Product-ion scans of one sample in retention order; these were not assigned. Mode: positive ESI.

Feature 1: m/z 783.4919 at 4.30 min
<peaks>
74.097 | 883
107.882 | 14
147.186 | 138
183.163 | 1000
185.160 | 167
245.267 | 18
292.228 | 82
294.225 | 28
401.294 | 118
403.290 | 81
</peaks>

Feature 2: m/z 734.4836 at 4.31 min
<peaks>
57.071 | 16
74.097 | 1000
75.100 | 29
147.186 | 130
183.162 | 497
184.167 | 31
185.159 | 473
186.163 | 16
292.229 | 11
294.226 | 32
296.223 | 11
403.289 | 19
405.290 | 17
</peaks>

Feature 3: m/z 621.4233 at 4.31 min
<peaks>
57.071 | 15
74.097 | 1000
147.186 | 96
183.162 | 522
185.159 | 124
</peaks>

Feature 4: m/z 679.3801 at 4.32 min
<peaks>
74.097 | 592
75.100 | 26
96.079 | 97
132.055 | 1000
134.052 | 213
147.185 | 54
158.090 | 13
183.163 | 218
185.160 | 69
205.145 | 168
207.142 | 30
217.839 | 87
241.121 | 114
243.118 | 55
281.915 | 13
303.318 | 24
303.351 | 13
350.187 | 69
352.182 | 51
649.673 | 14
</peaks>

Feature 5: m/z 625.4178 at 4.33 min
<peaks>
74.097 | 1000
75.100 | 26
147.186 | 82
183.163 | 266
184.165 | 18
185.159 | 356
220.076 | 15
220.099 | 14
</peaks>

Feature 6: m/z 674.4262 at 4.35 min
<peaks>
74.097 | 1000
147.186 | 138
150.868 | 13
183.162 | 867
185.159 | 155
190.234 | 15
221.074 | 43
252.734 | 16
294.221 | 19
303.333 | 20
378.828 | 15
401.289 | 15
535.705 | 16
</peaks>

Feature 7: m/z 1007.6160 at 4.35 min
<peaks>
74.097 | 980
102.981 | 51
140.027 | 46
147.186 | 230
183.162 | 1000
184.165 | 81
185.159 | 849
401.296 | 89
403.291 | 407
405.287 | 237
424.337 | 55
600.952 | 54
781.192 | 50
</peaks>

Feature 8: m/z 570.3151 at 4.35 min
<peaks>
57.071 | 21
63.040 | 20
74.097 | 782
96.079 | 118
132.055 | 1000
134.052 | 294
183.162 | 114
185.159 | 33
205.145 | 95
207.141 | 36
241.120 | 43
243.116 | 39
352.124 | 21
</peaks>

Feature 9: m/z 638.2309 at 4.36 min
<peaks>
74.097 | 1000
104.009 | 46
126.079 | 53
183.162 | 81
185.161 | 50
303.342 | 71
304.763 | 58
378.346 | 47
527.041 | 53
550.241 | 53
</peaks>

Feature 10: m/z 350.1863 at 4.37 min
<peaks>
74.097 | 1000
96.078 | 181
132.055 | 741
165.979 | 51
</peaks>

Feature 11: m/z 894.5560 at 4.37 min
<peaks>
74.097 | 893
75.100 | 10
147.186 | 159
183.162 | 1000
184.166 | 26
185.159 | 310
292.228 | 62
294.225 | 44
303.318 | 17
401.295 | 160
402.297 | 11
403.291 | 205
405.289 | 37
</peaks>

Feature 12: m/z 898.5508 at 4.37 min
<peaks>
74.097 | 1000
75.100 | 30
132.055 | 34
147.186 | 172
165.805 | 27
183.162 | 741
184.091 | 26
184.164 | 59
185.159 | 832
186.162 | 35
234.035 | 30
292.226 | 23
294.225 | 76
296.221 | 25
296.356 | 26
303.325 | 55
329.135 | 23
403.292 | 200
405.288 | 198
407.284 | 29
451.747 | 31
886.727 | 26
</peaks>

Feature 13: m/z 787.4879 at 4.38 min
<peaks>
74.097 | 1000
132.055 | 44
147.185 | 150
168.025 | 34
183.162 | 732
185.159 | 472
267.794 | 39
294.224 | 49
403.291 | 82
405.288 | 61
463.798 | 34
713.152 | 42
</peaks>

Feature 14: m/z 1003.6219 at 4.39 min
<peaks>
74.097 | 589
74.902 | 12
147.186 | 161
183.135 | 17
183.162 | 1000
184.166 | 25
185.160 | 283
292.228 | 52
294.227 | 42
303.337 | 43
401.294 | 254
402.298 | 18
403.291 | 287
405.288 | 48
408.132 | 13
609.607 | 14
948.978 | 14
995.875 | 15
</peaks>

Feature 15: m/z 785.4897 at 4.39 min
<peaks>
57.070 | 21
74.097 | 1000
85.907 | 19
96.022 | 17
147.186 | 163
183.162 | 985
184.165 | 25
185.159 | 386
233.020 | 21
292.228 | 55
293.263 | 20
294.224 | 51
303.341 | 22
389.087 | 19
401.291 | 60
403.292 | 120
405.287 | 28
526.796 | 18
558.095 | 22
</peaks>

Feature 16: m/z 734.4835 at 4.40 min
<peaks>
57.071 | 11
74.097 | 1000
75.100 | 26
147.186 | 136
183.162 | 515
184.166 | 33
185.159 | 517
186.162 | 15
292.227 | 12
294.225 | 40
296.222 | 12
403.293 | 23
405.288 | 15
</peaks>

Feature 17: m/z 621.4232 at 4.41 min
<peaks>
57.071 | 14
74.097 | 1000
147.186 | 91
183.162 | 519
185.159 | 133
</peaks>

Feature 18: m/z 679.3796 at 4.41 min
<peaks>
74.097 | 593
75.100 | 35
85.894 | 31
96.079 | 79
132.055 | 1000
134.052 | 189
135.947 | 27
147.185 | 65
183.163 | 186
185.160 | 32
205.145 | 143
217.831 | 105
217.858 | 93
241.120 | 118
243.119 | 57
294.136 | 32
303.324 | 59
350.186 | 59
352.182 | 71
</peaks>

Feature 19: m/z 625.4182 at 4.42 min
<peaks>
57.070 | 22
74.097 | 1000
75.100 | 25
84.982 | 18
117.835 | 19
125.828 | 18
147.186 | 74
183.163 | 221
184.166 | 18
185.159 | 312
186.163 | 23
508.552 | 20
601.204 | 19
</peaks>

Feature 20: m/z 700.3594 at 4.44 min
<peaks>
74.097 | 29
212.108 | 11
268.097 | 1000
268.122 | 19
286.107 | 242
286.143 | 12
314.139 | 150
479.408 | 10
</peaks>

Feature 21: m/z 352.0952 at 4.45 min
<peaks>
70.041 | 39
74.097 | 321
83.059 | 32
86.034 | 34
96.078 | 41
132.055 | 120
214.912 | 41
259.231 | 33
271.206 | 70
352.093 | 1000
</peaks>

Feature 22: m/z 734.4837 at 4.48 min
<peaks>
57.071 | 15
74.097 | 1000
75.100 | 25
147.186 | 127
183.162 | 504
184.166 | 33
185.159 | 492
186.163 | 15
292.227 | 12
294.225 | 27
403.289 | 16
405.288 | 18
</peaks>

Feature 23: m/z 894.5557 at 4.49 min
<peaks>
74.097 | 888
147.186 | 166
183.162 | 1000
184.166 | 32
185.159 | 327
292.228 | 58
294.225 | 52
401.295 | 139
403.291 | 209
405.288 | 48
</peaks>

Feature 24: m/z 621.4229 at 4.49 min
<peaks>
57.071 | 10
74.097 | 1000
147.186 | 89
183.162 | 493
185.159 | 126
</peaks>

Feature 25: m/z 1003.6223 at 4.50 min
<peaks>
70.967 | 17
74.097 | 602
147.186 | 162
183.162 | 1000
184.166 | 32
185.159 | 285
292.227 | 61
294.225 | 28
303.323 | 52
401.294 | 261
403.291 | 305
405.289 | 41
</peaks>

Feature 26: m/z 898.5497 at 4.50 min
<peaks>
74.097 | 1000
91.962 | 24
147.186 | 176
183.162 | 676
184.166 | 63
185.159 | 721
186.163 | 28
294.225 | 84
296.221 | 34
403.292 | 209
405.290 | 186
407.285 | 29
858.291 | 25
</peaks>

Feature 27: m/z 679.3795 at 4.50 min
<peaks>
74.097 | 606
96.079 | 97
123.122 | 13
132.055 | 1000
134.052 | 203
147.185 | 43
183.162 | 219
185.159 | 52
186.162 | 25
205.144 | 147
207.141 | 31
210.071 | 14
241.121 | 112
243.119 | 68
303.324 | 34
350.187 | 88
352.182 | 86
</peaks>

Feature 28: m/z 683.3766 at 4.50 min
<peaks>
74.097 | 1000
96.079 | 147
97.877 | 48
132.055 | 944
134.052 | 756
147.186 | 89
183.162 | 191
185.159 | 131
188.867 | 55
205.145 | 111
207.141 | 185
238.003 | 52
241.122 | 64
243.119 | 199
303.329 | 52
352.181 | 89
354.182 | 125
371.134 | 55
440.898 | 57
618.458 | 63
</peaks>

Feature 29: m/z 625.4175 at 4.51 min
<peaks>
57.071 | 13
74.097 | 1000
75.100 | 34
147.186 | 80
183.162 | 249
184.165 | 20
185.159 | 375
217.829 | 11
217.854 | 39
303.334 | 12
</peaks>

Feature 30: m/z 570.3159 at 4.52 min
<peaks>
74.097 | 705
78.106 | 18
81.114 | 20
96.079 | 139
107.861 | 18
132.055 | 1000
134.052 | 243
164.183 | 20
183.162 | 106
185.159 | 24
205.143 | 94
207.141 | 27
207.237 | 23
241.120 | 61
243.118 | 29
305.065 | 20
471.032 | 20
552.726 | 23
553.943 | 20
</peaks>

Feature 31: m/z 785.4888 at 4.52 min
<peaks>
57.070 | 21
74.097 | 1000
147.186 | 158
183.162 | 931
184.165 | 20
185.159 | 377
205.129 | 19
292.227 | 61
294.226 | 54
303.319 | 68
341.036 | 21
401.294 | 56
403.291 | 103
405.286 | 47
538.919 | 24
</peaks>

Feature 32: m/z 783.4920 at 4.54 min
<peaks>
74.097 | 897
94.982 | 15
147.186 | 159
183.162 | 1000
185.159 | 164
292.229 | 59
294.226 | 20
303.311 | 22
303.345 | 17
401.292 | 109
403.291 | 77
674.664 | 17
697.231 | 16
</peaks>

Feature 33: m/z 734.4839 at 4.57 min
<peaks>
57.071 | 10
74.097 | 1000
75.100 | 25
147.186 | 126
183.162 | 536
184.166 | 33
185.159 | 522
186.162 | 17
219.075 | 17
294.226 | 27
296.223 | 12
403.289 | 19
405.289 | 19
</peaks>

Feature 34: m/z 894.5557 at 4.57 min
<peaks>
74.097 | 877
147.186 | 163
183.162 | 1000
184.167 | 27
185.159 | 330
292.228 | 58
294.225 | 50
303.323 | 13
401.238 | 11
401.294 | 160
403.291 | 221
405.289 | 46
</peaks>

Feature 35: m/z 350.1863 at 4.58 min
<peaks>
74.097 | 1000
96.079 | 197
99.757 | 56
132.055 | 689
148.602 | 45
217.571 | 58
218.608 | 51
219.512 | 190
</peaks>

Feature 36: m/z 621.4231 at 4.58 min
<peaks>
57.071 | 13
74.097 | 1000
147.186 | 86
183.162 | 493
185.159 | 124
</peaks>

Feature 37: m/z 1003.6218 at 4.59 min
<peaks>
74.097 | 609
127.168 | 17
147.186 | 145
183.162 | 1000
184.165 | 37
185.160 | 265
292.228 | 65
294.225 | 40
303.338 | 27
401.294 | 259
403.291 | 305
405.288 | 46
521.451 | 14
563.311 | 13
708.400 | 14
824.701 | 16
</peaks>

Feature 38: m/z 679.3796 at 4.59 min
<peaks>
74.097 | 632
96.079 | 108
128.123 | 11
132.055 | 1000
134.052 | 177
147.186 | 48
183.162 | 218
184.167 | 14
185.160 | 78
205.144 | 151
207.141 | 30
241.121 | 114
243.117 | 52
303.325 | 28
350.187 | 100
352.184 | 74
</peaks>

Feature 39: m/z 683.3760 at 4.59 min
<peaks>
51.042 | 56
74.097 | 1000
96.079 | 150
132.055 | 856
134.052 | 954
163.934 | 51
183.163 | 216
185.159 | 174
205.144 | 178
207.141 | 113
243.117 | 140
315.023 | 55
352.185 | 179
354.181 | 94
452.453 | 59
635.584 | 70
</peaks>

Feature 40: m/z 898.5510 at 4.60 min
<peaks>
74.097 | 1000
75.101 | 56
147.186 | 172
183.162 | 768
184.166 | 82
185.159 | 714
220.756 | 70
294.225 | 36
301.905 | 22
403.292 | 209
404.293 | 38
405.291 | 186
405.343 | 40
407.285 | 35
</peaks>

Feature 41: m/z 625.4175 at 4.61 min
<peaks>
57.071 | 14
74.097 | 1000
75.100 | 33
147.186 | 92
183.162 | 246
184.165 | 19
185.159 | 371
186.162 | 16
217.839 | 41
</peaks>

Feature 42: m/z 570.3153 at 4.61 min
<peaks>
57.071 | 19
74.097 | 764
77.108 | 18
96.079 | 118
132.055 | 1000
134.052 | 238
147.185 | 30
154.111 | 20
183.163 | 100
183.178 | 17
205.145 | 104
220.223 | 50
241.120 | 50
243.118 | 56
303.332 | 22
</peaks>

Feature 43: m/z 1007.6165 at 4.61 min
<peaks>
74.097 | 926
75.100 | 58
84.873 | 48
116.158 | 43
147.185 | 219
183.162 | 1000
184.166 | 89
185.159 | 744
222.934 | 90
294.226 | 64
342.165 | 54
401.294 | 137
403.292 | 434
405.288 | 279
407.284 | 68
678.335 | 46
</peaks>

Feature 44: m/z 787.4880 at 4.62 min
<peaks>
74.097 | 1000
132.055 | 66
147.186 | 137
156.923 | 33
183.162 | 714
184.164 | 32
185.160 | 478
218.821 | 47
218.845 | 55
292.229 | 50
294.224 | 43
301.898 | 28
303.337 | 45
403.290 | 87
405.287 | 81
</peaks>

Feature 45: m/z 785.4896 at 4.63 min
<peaks>
74.097 | 1000
147.186 | 132
159.152 | 15
183.162 | 817
184.165 | 18
185.159 | 336
241.896 | 17
292.227 | 43
294.226 | 38
300.276 | 17
381.375 | 16
388.764 | 16
401.292 | 38
403.288 | 114
405.289 | 24
</peaks>

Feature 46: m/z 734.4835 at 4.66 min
<peaks>
57.071 | 10
74.097 | 1000
75.100 | 27
147.186 | 135
183.162 | 480
184.166 | 32
185.159 | 469
186.163 | 11
294.225 | 35
303.332 | 12
403.292 | 17
405.289 | 20
</peaks>

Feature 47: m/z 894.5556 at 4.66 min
<peaks>
74.097 | 903
75.100 | 12
147.186 | 168
183.162 | 1000
184.166 | 28
185.159 | 334
292.228 | 56
294.225 | 46
303.321 | 16
401.294 | 146
403.291 | 219
405.289 | 53
</peaks>

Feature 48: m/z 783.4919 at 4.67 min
<peaks>
72.037 | 16
74.097 | 963
90.877 | 15
97.995 | 15
141.153 | 16
147.186 | 177
183.162 | 1000
185.160 | 158
192.065 | 14
275.071 | 15
292.229 | 68
294.225 | 27
303.332 | 21
401.294 | 98
403.291 | 60
</peaks>

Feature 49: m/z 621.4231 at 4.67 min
<peaks>
57.071 | 14
74.097 | 1000
147.186 | 94
183.162 | 496
185.159 | 120
</peaks>

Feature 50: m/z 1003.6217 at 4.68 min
<peaks>
74.097 | 618
107.076 | 13
113.960 | 14
147.186 | 147
183.162 | 1000
184.165 | 32
185.159 | 290
292.228 | 70
294.225 | 35
361.414 | 14
401.294 | 273
403.291 | 301
405.288 | 58
</peaks>

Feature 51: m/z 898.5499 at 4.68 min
<peaks>
74.097 | 1000
75.100 | 31
122.873 | 21
132.054 | 34
147.186 | 192
183.162 | 778
184.165 | 60
185.159 | 726
186.163 | 19
220.167 | 19
294.225 | 75
296.219 | 26
303.318 | 48
365.745 | 23
401.294 | 41
403.292 | 198
404.289 | 25
405.288 | 186
407.288 | 28
601.115 | 23
</peaks>

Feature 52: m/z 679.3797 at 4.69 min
<peaks>
63.975 | 13
74.097 | 623
75.100 | 16
96.079 | 86
132.055 | 1000
134.052 | 175
147.185 | 45
183.162 | 180
185.159 | 58
205.145 | 129
207.142 | 27
241.121 | 103
243.118 | 50
253.941 | 11
303.332 | 33
350.186 | 87
352.182 | 68
453.063 | 12
514.777 | 12
</peaks>

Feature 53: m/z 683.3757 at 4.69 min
<peaks>
52.997 | 49
54.084 | 47
74.097 | 885
75.101 | 47
82.077 | 50
96.079 | 168
132.055 | 1000
134.052 | 843
147.186 | 69
152.001 | 52
183.162 | 142
185.159 | 168
205.144 | 156
207.141 | 153
243.118 | 88
245.114 | 58
276.329 | 56
352.182 | 74
354.178 | 115
485.657 | 63
</peaks>

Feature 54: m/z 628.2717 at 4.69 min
<peaks>
74.097 | 1000
75.100 | 64
89.899 | 51
91.022 | 52
98.127 | 60
183.162 | 197
185.160 | 174
201.986 | 51
222.807 | 55
303.339 | 58
</peaks>

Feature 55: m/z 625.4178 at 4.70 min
<peaks>
74.097 | 1000
75.100 | 30
147.186 | 77
183.163 | 234
184.165 | 18
185.159 | 322
217.845 | 49
303.332 | 12
</peaks>

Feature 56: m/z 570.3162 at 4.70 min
<peaks>
74.097 | 735
96.079 | 114
100.935 | 20
132.055 | 1000
134.052 | 275
147.185 | 48
183.162 | 126
205.144 | 96
241.120 | 41
243.119 | 27
281.228 | 20
303.336 | 77
</peaks>

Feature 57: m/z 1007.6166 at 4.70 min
<peaks>
73.002 | 52
74.097 | 896
95.113 | 53
147.185 | 201
183.162 | 1000
185.159 | 811
189.847 | 58
294.225 | 116
303.315 | 98
303.346 | 63
401.291 | 72
403.291 | 369
405.288 | 306
</peaks>

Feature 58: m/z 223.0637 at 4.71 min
<peaks>
57.070 | 494
59.997 | 358
93.070 | 367
95.086 | 601
109.065 | 428
121.101 | 534
123.081 | 449
139.112 | 481
167.105 | 834
209.011 | 390
223.063 | 1000
</peaks>

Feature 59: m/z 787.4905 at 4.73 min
<peaks>
74.097 | 1000
132.055 | 57
147.185 | 167
183.162 | 704
184.165 | 39
185.159 | 566
291.804 | 32
294.225 | 40
303.327 | 39
380.336 | 32
403.290 | 87
405.289 | 71
515.821 | 33
624.510 | 30
</peaks>

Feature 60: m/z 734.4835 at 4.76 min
<peaks>
57.071 | 11
74.097 | 1000
75.100 | 26
147.186 | 121
183.162 | 506
184.166 | 29
185.159 | 474
186.163 | 14
292.228 | 11
294.225 | 31
303.336 | 12
403.293 | 19
405.288 | 17
</peaks>

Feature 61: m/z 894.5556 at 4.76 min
<peaks>
74.097 | 855
75.101 | 13
147.186 | 165
183.162 | 1000
184.166 | 23
185.159 | 336
292.228 | 68
294.225 | 52
401.294 | 169
402.298 | 10
403.292 | 237
404.292 | 10
405.288 | 45
</peaks>

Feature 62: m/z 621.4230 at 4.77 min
<peaks>
57.071 | 13
74.097 | 1000
147.186 | 92
183.162 | 515
185.159 | 131
</peaks>

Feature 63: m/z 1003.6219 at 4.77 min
<peaks>
74.097 | 613
147.186 | 152
183.135 | 18
183.162 | 1000
184.166 | 21
185.159 | 297
218.787 | 14
292.228 | 56
294.226 | 41
303.318 | 32
308.278 | 14
401.294 | 255
402.298 | 17
403.292 | 346
405.288 | 54
473.502 | 12
511.534 | 14
</peaks>

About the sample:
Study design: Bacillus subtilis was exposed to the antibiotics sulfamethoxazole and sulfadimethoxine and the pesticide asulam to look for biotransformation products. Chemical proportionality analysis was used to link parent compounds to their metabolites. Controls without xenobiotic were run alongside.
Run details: run type: pooled QC
Study: ChemProp2-Xenobiotic Metabolism
Tags: xenobiotic, sulfamethoxazole, sulfadimethoxine, asulam
MassIVE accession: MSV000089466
